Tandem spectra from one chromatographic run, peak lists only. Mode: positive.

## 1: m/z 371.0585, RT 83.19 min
[
147.069(2);
194.974(21);
237.158(2);
259.264(4);
268.899(3);
286.968(2);
294.968(9);
310.937(9);
312.946(2);
328.984(100);
353.061(19);
355.070(15)
]

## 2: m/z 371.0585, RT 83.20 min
[
194.989(22);
203.045(2);
237.070(2);
259.104(4);
268.962(3);
286.873(2);
295.071(13);
311.016(9);
328.994(100);
353.035(18);
355.084(14)
]

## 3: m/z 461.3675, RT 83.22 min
[
83.064(8);
85.092(39);
99.049(48);
141.113(99);
148.986(12);
155.131(78);
166.977(5);
289.124(100);
303.124(88);
307.190(59);
321.225(43);
425.181(8);
426.311(7);
443.422(17)
]

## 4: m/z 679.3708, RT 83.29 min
[
291.286(8);
367.455(8);
451.479(15);
459.316(9);
485.521(8);
486.296(8);
491.444(8);
517.510(8);
547.312(9);
581.774(8);
595.283(8);
623.437(12);
661.543(100);
662.488(58)
]

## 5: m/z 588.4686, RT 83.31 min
[
142.129(49);
175.205(10);
325.222(11);
364.413(12);
370.284(24);
434.281(15);
447.500(11);
501.350(11);
527.769(24);
528.540(12);
529.494(13);
553.447(21);
570.601(100);
571.605(79)
]

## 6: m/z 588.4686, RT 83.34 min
[
307.216(33);
339.374(22);
347.330(19);
361.437(27);
400.161(29);
441.307(23);
484.665(29);
490.548(20);
518.654(23);
528.974(20);
552.630(25);
553.523(23);
570.659(50);
571.468(100)
]

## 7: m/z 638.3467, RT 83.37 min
[
337.028(4);
393.090(9);
394.094(7);
470.126(2);
525.186(8);
526.189(27);
581.248(13);
582.252(100)
]

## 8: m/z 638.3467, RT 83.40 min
[
526.303(4);
581.270(17);
582.259(100);
583.211(3);
621.294(12)
]

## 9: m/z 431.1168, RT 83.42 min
[
98.985(100);
123.133(4);
195.038(9);
208.955(18);
210.952(7);
221.928(4);
295.159(3);
316.928(34);
317.846(3);
361.031(9);
413.082(12);
421.767(4)
]

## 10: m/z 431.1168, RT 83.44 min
[
208.917(10);
237.046(100);
273.252(7);
312.227(6);
318.884(33);
320.877(88);
321.974(5);
343.060(14);
347.394(5);
371.230(8);
375.162(37);
412.654(21);
413.293(35);
414.206(14)
]

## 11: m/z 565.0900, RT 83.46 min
[
241.206(5);
243.152(4);
271.231(10);
279.192(7);
299.298(5);
309.345(10);
327.365(4);
335.263(24);
371.113(54);
453.181(7);
509.198(100);
546.421(5);
547.347(16);
548.007(10)
]

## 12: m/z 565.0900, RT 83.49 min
[
215.147(6);
271.260(12);
279.236(8);
282.298(3);
299.298(3);
309.357(10);
335.238(24);
371.055(47);
453.321(6);
509.247(100);
529.409(4);
546.524(4);
547.582(15);
548.412(10)
]

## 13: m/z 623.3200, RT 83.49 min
[
117.011(20);
147.118(7);
245.000(5);
272.212(6);
314.928(6);
353.190(5);
361.098(8);
417.163(13);
429.068(9);
433.159(20);
434.162(36);
435.164(14);
511.197(5);
623.323(100)
]

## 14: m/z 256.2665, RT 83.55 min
[
110.930(12);
139.075(11);
142.109(17);
144.107(41);
146.986(10);
180.040(53);
181.030(11);
196.136(48);
211.122(19);
214.146(16);
221.261(27);
228.198(83);
238.070(100);
239.144(43)
]

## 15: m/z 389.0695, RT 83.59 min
[
255.184(7);
259.223(4);
277.258(8);
279.256(8);
303.208(4);
313.386(5);
318.391(5);
319.332(6);
329.233(17);
345.329(7);
370.370(12);
371.302(100);
372.395(69);
373.429(7)
]

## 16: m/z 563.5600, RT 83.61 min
[
237.155(33);
255.192(15);
265.326(12);
269.259(12);
282.276(61);
293.193(100);
313.304(23);
327.368(30);
423.275(13);
507.475(31);
528.441(13);
545.470(75);
546.353(17);
547.083(32)
]

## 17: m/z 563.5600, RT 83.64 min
[
237.252(47);
255.198(15);
282.179(100);
283.136(15);
293.204(88);
307.338(10);
313.366(21);
314.332(12);
327.307(17);
423.299(16);
507.509(42);
528.592(9);
545.560(48);
546.704(34)
]

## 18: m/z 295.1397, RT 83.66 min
[
149.116(6);
161.196(5);
165.117(4);
179.138(5);
207.035(4);
235.153(18);
237.145(27);
245.266(4);
249.217(7);
253.051(23);
263.222(11);
267.221(9);
277.224(100);
278.228(11)
]

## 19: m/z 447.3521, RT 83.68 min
[
85.103(28);
99.097(17);
141.087(73);
148.997(6);
289.101(100);
307.190(36)
]

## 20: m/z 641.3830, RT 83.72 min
[
195.033(69);
267.328(17);
340.302(11);
355.817(16);
435.316(11);
515.627(20);
535.365(16);
537.802(15);
581.537(10);
583.983(14);
585.612(28);
605.937(16);
623.621(54);
624.434(100)
]

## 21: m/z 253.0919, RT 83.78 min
[
59.062(8);
151.079(10);
165.181(7);
169.081(6);
175.116(9);
177.024(7);
192.991(100);
195.086(39);
195.941(7);
211.007(76);
217.220(11);
225.242(6);
235.169(85);
236.128(7)
]

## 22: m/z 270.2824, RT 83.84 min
[
145.083(5);
158.120(100);
161.115(4);
179.100(5);
193.083(5);
208.135(4);
210.217(17);
212.152(8);
217.120(7);
224.137(4);
228.133(15);
235.229(5);
252.235(64);
253.225(32)
]

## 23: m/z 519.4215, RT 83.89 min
[
281.242(16);
311.170(23);
319.185(9);
401.330(11);
431.241(11);
442.399(14);
459.215(13);
460.143(9);
461.398(24);
469.703(15);
476.326(9);
483.376(10);
501.402(100);
502.412(28)
]

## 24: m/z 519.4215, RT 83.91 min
[
111.125(8);
191.202(9);
219.223(9);
283.348(12);
311.282(23);
407.293(9);
445.348(11);
456.476(9);
459.373(13);
483.389(16);
484.363(12);
501.458(100);
502.318(37);
503.239(49)
]

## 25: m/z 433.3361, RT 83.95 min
[
98.985(100);
131.114(4);
136.095(4);
147.119(6);
148.163(4);
149.025(87);
192.005(3);
199.097(3);
208.955(10);
210.953(16);
245.000(12);
289.004(3);
352.402(4);
377.097(13)
]

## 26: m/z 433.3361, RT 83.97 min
[
141.063(77);
149.018(28);
209.044(7);
210.979(7);
223.099(5);
275.169(100);
289.107(99);
293.250(31);
307.168(28);
320.983(51);
322.904(30);
377.127(27);
415.360(19);
416.269(11)
]

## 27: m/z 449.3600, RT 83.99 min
[
141.041(72);
142.068(52);
143.031(14);
149.017(5);
289.129(28);
290.172(77);
291.126(100);
307.153(10);
308.255(22);
309.209(45);
361.300(4);
413.430(4);
431.372(33);
432.359(14)
]

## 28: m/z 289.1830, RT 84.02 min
[
98.986(8);
106.088(7);
116.910(15);
121.029(6);
125.001(6);
144.942(10);
162.975(8);
172.973(100);
173.973(7);
174.916(98);
190.984(9);
192.927(5);
224.969(8);
229.037(25)
]

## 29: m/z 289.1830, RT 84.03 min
[
106.137(10);
165.064(6);
174.979(5);
191.150(21);
215.089(4);
225.023(7);
229.113(100);
230.022(40);
243.287(5);
247.153(7);
253.258(7);
261.205(8);
271.295(67);
272.209(27)
]

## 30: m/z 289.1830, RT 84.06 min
[
89.103(12);
105.006(12);
161.180(9);
181.058(9);
201.169(19);
226.966(17);
229.073(62);
230.092(29);
233.172(13);
243.937(10);
247.264(11);
261.067(17);
269.040(10);
271.252(100)
]

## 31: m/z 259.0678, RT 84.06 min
[
114.915(5);
156.962(5);
175.115(1);
189.983(1);
205.018(1);
217.020(6);
226.878(1);
240.270(1);
241.158(1);
259.068(100)
]

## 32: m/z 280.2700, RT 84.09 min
[
95.087(5);
109.102(6);
114.093(5);
123.118(5);
128.108(5);
135.118(4);
142.124(4);
149.134(4);
151.150(4);
165.165(5);
179.181(4);
245.229(34);
263.240(54);
280.266(100)
]

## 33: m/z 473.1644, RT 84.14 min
[
90.052(7);
94.054(6);
114.111(5);
116.970(19);
121.100(6);
161.206(5);
195.038(100);
237.086(47);
411.837(7);
460.658(6)
]

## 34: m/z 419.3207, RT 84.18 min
[
127.124(40);
141.014(9);
148.979(26);
167.067(8);
247.251(9);
275.176(100);
293.173(38);
307.355(10);
313.271(7);
359.330(7);
363.217(8);
377.153(9);
401.305(58);
402.462(12)
]

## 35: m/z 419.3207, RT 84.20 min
[
113.149(18);
127.111(86);
141.157(27);
149.065(27);
261.168(26);
275.130(100);
289.301(24);
293.241(52);
307.289(14);
359.111(8);
377.231(13);
378.112(8);
401.380(41);
402.369(23)
]

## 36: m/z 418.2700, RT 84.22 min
[
147.042(36);
166.082(31);
233.110(28);
251.145(42);
305.059(28);
336.287(27);
358.749(38);
361.258(37);
362.206(100);
374.086(35);
386.398(30);
388.196(53);
400.178(75);
401.292(46)
]

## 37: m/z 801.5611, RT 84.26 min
[
138.873(5);
184.074(21);
217.212(6);
219.176(100);
242.770(5);
365.198(6);
431.072(17);
431.501(5);
432.385(5);
573.212(6);
678.686(6);
681.913(5)
]

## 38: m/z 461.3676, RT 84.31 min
[
85.078(30);
99.099(34);
141.064(70);
148.985(8);
155.110(49);
167.152(3);
289.113(100);
303.170(71);
307.197(42);
321.261(34);
401.408(5);
425.271(5);
443.452(9);
444.415(6)
]

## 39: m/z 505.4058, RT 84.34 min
[
191.132(6);
235.299(5);
253.272(8);
283.200(7);
355.211(5);
417.318(7);
431.389(5);
445.343(10);
446.233(6);
453.481(8);
478.331(5);
488.366(100);
489.420(7);
497.477(9)
]

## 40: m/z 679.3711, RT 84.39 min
[
323.381(12);
375.022(11);
423.454(15);
433.288(9);
452.982(10);
465.472(9);
525.533(15);
561.464(12);
591.208(20);
619.405(16);
623.486(28);
661.708(100);
662.603(63);
670.383(13)
]

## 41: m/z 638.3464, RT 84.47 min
[
337.027(4);
393.090(9);
394.094(7);
525.186(9);
526.189(26);
581.248(13);
582.252(100)
]

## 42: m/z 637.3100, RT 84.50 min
[
337.027(2);
393.091(7);
525.186(21);
581.250(100);
637.312(33)
]

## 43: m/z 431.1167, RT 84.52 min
[
98.985(100);
149.044(2);
179.921(2);
195.037(4);
208.955(18);
210.952(8);
296.181(2);
311.296(5);
316.929(23);
343.019(3);
361.031(9);
413.081(7);
415.751(2)
]

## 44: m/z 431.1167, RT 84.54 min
[
208.944(13);
211.073(11);
237.079(94);
311.293(11);
318.866(61);
320.253(4);
320.919(100);
342.121(5);
342.984(16);
370.241(6);
371.238(7);
375.253(24);
413.120(55);
414.186(13)
]

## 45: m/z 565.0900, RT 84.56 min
[
215.201(4);
241.267(6);
271.208(9);
279.133(7);
309.251(6);
310.339(2);
335.262(11);
371.017(42);
453.153(4);
509.192(100);
509.810(3);
546.390(4);
547.653(21);
548.401(12)
]

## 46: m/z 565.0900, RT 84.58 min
[
215.205(9);
271.222(12);
279.177(6);
281.331(8);
327.378(4);
335.199(18);
371.084(48);
453.205(9);
501.355(3);
509.201(100);
509.943(5);
546.470(3);
547.675(22);
548.454(10)
]

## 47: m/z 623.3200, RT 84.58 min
[
117.011(21);
147.118(6);
223.054(4);
272.213(6);
279.117(5);
314.927(5);
361.099(6);
417.162(9);
429.069(12);
433.159(15);
434.161(32);
435.164(14);
511.195(7);
623.323(100)
]

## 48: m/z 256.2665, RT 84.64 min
[
144.131(9);
151.144(9);
165.047(11);
180.104(25);
181.162(9);
186.157(8);
194.075(17);
196.189(55);
200.106(21);
208.073(11);
210.124(10);
214.128(20);
238.288(100);
239.259(42)
]

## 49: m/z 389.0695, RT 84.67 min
[
137.028(10);
261.208(7);
279.305(6);
283.309(4);
290.332(5);
293.273(4);
317.326(4);
328.353(4);
332.340(6);
346.290(6);
348.162(4);
361.391(5);
371.121(100);
372.299(37)
]

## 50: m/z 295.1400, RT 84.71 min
[
109.102(20);
114.022(10);
116.969(85);
122.912(22);
152.956(11);
159.016(13);
178.975(81);
180.918(100);
193.986(11);
252.068(11);
259.206(11);
261.800(10);
277.196(18);
277.267(13)
]

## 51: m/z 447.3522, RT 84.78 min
[
85.112(25);
99.113(23);
141.105(73);
149.041(7);
288.346(10);
289.167(100);
307.170(34)
]

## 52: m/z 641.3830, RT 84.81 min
[
195.073(68);
283.332(25);
311.336(13);
413.322(14);
447.310(13);
519.389(17);
581.187(13);
583.772(26);
585.438(33);
599.493(13);
607.521(12);
623.001(36);
623.741(100);
624.445(73)
]

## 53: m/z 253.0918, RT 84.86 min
[
95.086(7);
98.985(7);
108.928(100);
116.969(90);
126.939(11);
132.964(67);
150.957(28);
150.975(9);
168.986(60);
193.005(24);
211.033(38);
235.110(81);
235.149(14);
235.183(6)
]

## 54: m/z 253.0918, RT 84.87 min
[
131.121(3);
165.102(3);
169.019(11);
175.105(8);
191.176(4);
193.043(100);
195.106(26);
207.258(6);
211.011(89);
212.118(4);
217.213(8);
225.221(4);
235.237(55);
236.150(7)
]

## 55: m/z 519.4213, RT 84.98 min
[
191.144(7);
241.295(10);
249.261(8);
283.216(12);
285.192(7);
305.359(6);
379.349(11);
458.735(7);
459.370(19);
475.331(7);
483.731(7);
501.479(100);
502.550(24);
503.343(22)
]

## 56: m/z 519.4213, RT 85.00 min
[
195.094(7);
223.173(9);
283.231(17);
311.342(10);
323.387(8);
347.213(8);
379.221(7);
459.388(12);
461.395(14);
462.147(7);
483.444(10);
501.437(100);
502.467(18);
503.362(18)
]

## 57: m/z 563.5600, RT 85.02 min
[
237.271(45);
251.216(26);
255.269(25);
282.337(97);
293.246(58);
327.383(32);
367.375(17);
475.315(12);
489.589(12);
504.483(12);
505.614(24);
507.550(64);
545.629(100);
546.930(73)
]

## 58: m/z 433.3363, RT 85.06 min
[
85.109(45);
99.126(19);
127.114(54);
141.145(57);
149.036(24);
275.137(88);
289.108(100);
293.252(18);
307.263(22);
320.984(84);
322.945(66);
377.175(17);
415.435(18);
416.406(17)
]

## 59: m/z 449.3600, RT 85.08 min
[
99.116(23);
141.067(66);
142.093(68);
150.064(6);
151.023(9);
289.207(29);
290.151(83);
291.204(100);
307.327(9);
308.230(45);
309.237(32);
389.253(8);
390.029(5);
431.468(48)
]

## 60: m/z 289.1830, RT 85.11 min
[
98.985(9);
106.088(12);
116.910(18);
121.030(8);
125.001(8);
144.942(13);
172.973(100);
173.974(6);
174.916(93);
190.985(11);
224.967(14);
226.966(6);
229.037(26);
232.996(6)
]

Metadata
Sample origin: Mus musculus
Instrument: LTQ Orbitrap Velos
Preparation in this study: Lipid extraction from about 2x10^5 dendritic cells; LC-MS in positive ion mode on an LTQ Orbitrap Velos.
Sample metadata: material: dendritic cells; method: lipidomics, positive mode, LTQ Orbitrap Velos; time: 0 h; treatment: untreated
Study: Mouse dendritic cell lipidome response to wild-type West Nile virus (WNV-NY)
